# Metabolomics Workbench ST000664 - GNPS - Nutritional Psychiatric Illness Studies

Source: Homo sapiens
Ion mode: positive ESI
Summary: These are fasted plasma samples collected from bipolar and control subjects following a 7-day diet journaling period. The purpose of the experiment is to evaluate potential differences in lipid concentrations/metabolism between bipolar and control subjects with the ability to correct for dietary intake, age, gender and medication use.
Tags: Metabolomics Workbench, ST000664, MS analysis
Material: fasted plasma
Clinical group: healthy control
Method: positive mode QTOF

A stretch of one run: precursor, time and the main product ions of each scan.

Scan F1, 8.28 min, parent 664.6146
264.2700:201; 337.2744:137; 339.2908:266; 365.3060:203; 367.3225:161;
616.5994:67; 628.5994:214; 629.5499:999; 646.6140:672; 647.5601:212

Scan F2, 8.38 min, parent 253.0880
59.0633:458; 116.9685:686; 134.9788:59; 195.0369:999; 253.0907:114

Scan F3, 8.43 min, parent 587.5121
59.0630:388; 59.9156:12; 116.9673:18; 195.0357:85; 314.2751:33;
552.5013:211; 570.5245:22; 587.5123:999

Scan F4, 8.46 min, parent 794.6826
184.0726:76; 195.0361:143; 196.0378:60; 197.0403:28; 264.2686:138;
282.2794:13; 602.6205:14; 614.6221:73; 616.6371:16; 794.6843:999

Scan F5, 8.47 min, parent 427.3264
162.9453:137; 164.9817:60; 179.0003:84; 217.0080:29; 222.0249:30;
222.0312:30; 240.0350:51; 264.2698:84; 418.3181:375; 427.3278:999

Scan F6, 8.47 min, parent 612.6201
109.1026:32; 264.2670:85; 313.2714:488; 339.2866:507; 577.5210:999;
579.5333:112; 594.6189:94; 595.5099:96; 612.6110:175

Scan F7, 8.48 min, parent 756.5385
184.0744:102; 323.2263:38; 324.2271:60; 576.4802:39; 580.4729:40;
635.4872:65; 636.4954:287; 695.5138:45; 696.5148:999; 726.6077:34

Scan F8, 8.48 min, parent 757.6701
59.0629:143; 184.0754:156; 427.2526:79; 636.5023:64; 637.5081:197;
695.5107:67; 696.5252:122; 697.5148:999; 698.4893:77; 715.5284:97

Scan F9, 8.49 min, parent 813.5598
184.0729:999; 217.0171:394; 264.2675:50; 265.2718:30; 615.6211:43;
619.5240:602; 633.6330:124; 795.6841:440; 813.5482:278

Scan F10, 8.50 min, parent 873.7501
184.0733:159; 815.6956:999; 873.7498:130

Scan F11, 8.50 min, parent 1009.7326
184.0736:122; 815.6984:999; 1009.7267:202

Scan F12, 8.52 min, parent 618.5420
315.2767:41; 316.2849:35; 343.3122:34; 344.3121:38; 581.5367:122;
582.5400:68; 583.5460:999; 601.5636:30

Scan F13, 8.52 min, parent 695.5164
295.1951:82; 313.2063:15; 323.2268:116; 341.2377:34; 379.2526:17;
397.2639:15; 580.5352:501; 635.4905:300; 695.5107:999

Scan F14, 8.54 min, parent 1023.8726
184.0725:37; 401.1969:60; 427.3213:42; 725.5931:999; 726.0979:54;
829.6913:186; 837.6847:41; 1023.8615:590

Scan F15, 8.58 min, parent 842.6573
116.9672:41; 184.0734:999; 185.0772:111; 195.0361:899; 630.6173:62;
784.5847:378; 824.6932:128

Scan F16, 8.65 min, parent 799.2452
59.0628:98; 184.0737:84; 217.0185:502; 393.0405:25; 411.0471:788;
587.0604:35; 605.0739:260; 782.5718:35; 799.2490:999

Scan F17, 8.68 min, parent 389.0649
116.9687:283; 134.9790:40; 195.0369:999; 371.0573:172; 389.0670:50

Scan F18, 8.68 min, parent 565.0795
195.0350:246; 268.9493:33; 310.9968:35; 329.0088:108; 353.0391:37;
371.0541:999; 565.0769:64

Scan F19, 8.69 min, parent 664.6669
59.0628:131; 278.2859:38; 279.2889:51; 280.2928:20; 606.6169:31;
608.3944:12; 629.5512:43; 646.6410:304; 647.5472:32; 664.6683:999

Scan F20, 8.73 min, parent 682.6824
59.0627:242; 264.2692:40; 265.2716:34; 278.2823:35; 601.6092:51;
619.6227:255; 637.6326:201; 665.4470:76; 665.4722:68; 682.6831:999

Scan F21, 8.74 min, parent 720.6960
59.0627:107; 184.0742:18; 369.3553:9; 579.5358:76; 605.5499:5;
635.5557:12; 644.6084:6; 644.6419:20; 720.6947:999

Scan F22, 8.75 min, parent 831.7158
116.9686:10; 184.0737:164; 185.0770:38; 186.0785:14; 195.0358:158;
196.0381:21; 619.6258:7; 813.7043:7; 829.0607:6; 831.7197:999

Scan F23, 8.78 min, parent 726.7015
59.0637:938; 201.1720:118; 363.2860:238; 369.3515:320; 495.4432:557;
523.4736:143; 668.6437:539; 668.6711:323; 690.4860:219; 709.5481:999

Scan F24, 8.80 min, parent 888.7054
59.0625:76; 195.0361:257; 253.0895:999; 694.6782:137; 806.5805:49;
829.6809:41; 830.7094:213; 852.7540:55; 853.6827:31

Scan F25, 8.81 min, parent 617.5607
59.0628:301; 313.2694:102; 315.2799:76; 369.3479:303; 370.3552:675;
550.6295:589; 582.5137:104; 582.5429:973; 600.5063:317; 617.5577:999

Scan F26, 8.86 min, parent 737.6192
59.0615:36; 432.2955:34; 579.5452:75; 620.6228:41; 632.6223:31;
638.6364:31; 684.5667:49; 702.5682:203; 720.5815:33; 737.6152:999

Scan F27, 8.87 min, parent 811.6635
184.0733:321; 185.0754:28; 408.2245:10; 628.5157:12; 647.5545:147;
649.5677:28; 734.5262:17; 752.5311:53; 794.5291:41; 811.6585:999

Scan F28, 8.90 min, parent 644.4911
341.3051:133; 342.3092:240; 343.3122:166; 607.5660:54; 608.5692:112;
609.5699:999; 627.5818:36

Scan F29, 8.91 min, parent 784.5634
184.0737:341; 323.2263:95; 324.2283:67; 664.5267:290; 723.5384:58;
724.5457:999; 725.5533:32

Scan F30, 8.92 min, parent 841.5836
184.0720:63; 217.0177:572; 647.5580:999; 841.5877:875

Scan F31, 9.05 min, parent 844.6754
116.9691:44; 184.0731:452; 185.0746:41; 195.0361:999; 650.5640:47;
786.5985:261

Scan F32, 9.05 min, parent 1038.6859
195.0360:711; 371.0532:755; 389.0657:999; 413.2633:318; 414.2741:215;
647.5568:262; 648.5612:420; 844.6886:270; 844.7358:196; 1038.6738:231

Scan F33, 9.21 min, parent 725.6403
59.0628:221; 100.1112:12; 542.4872:37; 665.5312:11; 666.4791:46;
667.6686:9; 725.6393:999

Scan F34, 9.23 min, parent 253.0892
59.0632:472; 116.9683:697; 134.9793:57; 195.0363:999; 253.0900:114

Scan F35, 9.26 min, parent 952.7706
184.0748:65; 195.0344:69; 758.5671:886; 867.7251:29; 892.5352:39;
892.5871:31; 892.6069:47; 892.6422:35; 917.7661:30; 952.7739:999

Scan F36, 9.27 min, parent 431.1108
116.9679:183; 134.9777:33; 195.0362:679; 237.0836:999; 431.1111:99

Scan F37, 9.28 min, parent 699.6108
360.3543:381; 369.3589:171; 370.3523:249; 579.5154:66; 579.5341:107;
601.5261:318; 640.6299:999; 648.5899:59; 682.6077:312; 699.6075:309

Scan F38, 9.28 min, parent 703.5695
184.0721:239; 247.1332:27; 343.2656:19; 422.3277:27; 509.2921:26;
614.4630:29; 615.4700:53; 685.5606:17; 701.2853:31; 703.5736:999

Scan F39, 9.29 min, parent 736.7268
437.3615:544; 439.3782:999; 463.3778:908; 465.3932:622; 491.4097:651;
493.4271:319; 519.4414:517; 521.4543:436; 547.4706:620; 575.4999:886

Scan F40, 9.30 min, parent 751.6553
59.0621:187; 323.2237:126; 351.2555:165; 369.2626:63; 379.2882:45;
407.2843:48; 425.3044:37; 691.5543:717; 734.6047:120; 751.6455:999

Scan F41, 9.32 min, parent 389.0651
116.9684:264; 134.9789:39; 195.0363:999; 371.0546:187; 389.0646:63

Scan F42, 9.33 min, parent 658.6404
360.3524:155; 640.6262:999; 658.6426:273

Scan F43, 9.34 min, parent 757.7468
100.1126:336; 184.0723:50; 337.2417:84; 338.2404:84; 355.2520:27;
675.5870:613; 696.5747:31; 697.5870:266; 755.3325:29; 757.7410:999

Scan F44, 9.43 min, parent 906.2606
59.0621:29; 184.0732:31; 221.0826:36; 281.0506:30; 341.0169:56;
355.0688:125; 429.0887:210; 489.0579:23; 503.0896:26; 906.2584:999

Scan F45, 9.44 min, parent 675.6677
360.3518:162; 640.6270:999; 675.6639:72

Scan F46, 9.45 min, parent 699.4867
341.3053:999; 342.3087:938; 579.5344:141; 601.5169:235; 608.5711:223;
681.5964:38; 682.6074:221; 699.4889:772

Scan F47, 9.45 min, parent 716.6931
59.0628:216; 385.0174:7; 460.3401:18; 699.3843:18; 699.5874:18;
714.4408:14; 716.6887:999

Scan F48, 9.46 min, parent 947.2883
59.0640:55; 359.3153:143; 483.3961:56; 555.2921:48; 556.3102:91;
570.3498:92; 571.3267:286; 572.3334:80; 930.6205:62; 947.2833:999

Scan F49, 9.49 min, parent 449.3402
59.0632:999; 195.0405:247; 253.0983:80; 272.9767:42; 419.3258:78;
449.3382:732

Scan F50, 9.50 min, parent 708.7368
59.0629:162; 369.3513:290; 370.3578:56; 663.4377:50; 673.5842:88;
673.5963:60; 690.6184:41; 691.6091:51; 703.5970:41; 708.7328:999

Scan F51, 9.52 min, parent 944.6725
341.3061:228; 359.3150:480; 471.2214:100; 483.3839:200; 553.2998:177;
569.3315:999; 625.4703:115; 909.6378:83; 927.6233:118; 944.6731:785

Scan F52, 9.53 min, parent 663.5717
277.2216:70; 293.2099:33; 294.2105:40; 295.2238:120; 369.3498:409;
383.1378:39; 495.2667:80; 551.3237:40; 607.3839:62; 663.5632:999

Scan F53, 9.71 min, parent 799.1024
217.0186:623; 393.0396:31; 411.0473:999; 587.0649:52; 605.0714:340;
799.1028:148

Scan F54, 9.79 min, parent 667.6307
59.0644:195; 135.1138:43; 147.1246:34; 367.3268:54; 368.3378:72;
369.3564:284; 370.3503:508; 390.3048:18; 650.5435:95; 667.6295:999

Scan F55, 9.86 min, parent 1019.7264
116.9693:54; 195.0358:971; 674.5139:66; 698.5179:34; 698.5390:41;
869.7321:36; 874.6895:38; 923.7188:33; 947.7115:54; 1019.7308:999

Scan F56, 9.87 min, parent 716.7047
59.0627:144; 356.9805:7; 369.3480:99; 397.3867:28; 609.2653:34;
699.6011:55; 716.6989:999

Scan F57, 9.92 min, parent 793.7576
494.4276:478; 495.4396:574; 496.4430:906; 519.4399:524; 520.4431:999;
522.4583:716; 547.4703:428; 548.4741:974; 550.4894:388; 576.5052:939

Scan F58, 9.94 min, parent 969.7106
195.0359:999; 339.2909:122; 623.4988:612; 624.5034:992; 647.5005:242;
648.5048:355; 649.5186:295; 650.5196:609; 670.4901:191; 952.7402:401

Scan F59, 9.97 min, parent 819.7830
520.4451:385; 521.4572:687; 522.4598:999; 545.4572:424; 546.4606:780;
547.4725:390; 548.4755:703; 573.4884:370; 574.4916:793; 576.5065:544

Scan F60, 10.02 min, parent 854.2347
545.4496:141; 547.4691:246; 549.4867:205; 549.7786:533; 571.4735:235;
573.4863:263; 599.5021:334; 601.5226:80; 613.8911:324; 854.2360:999
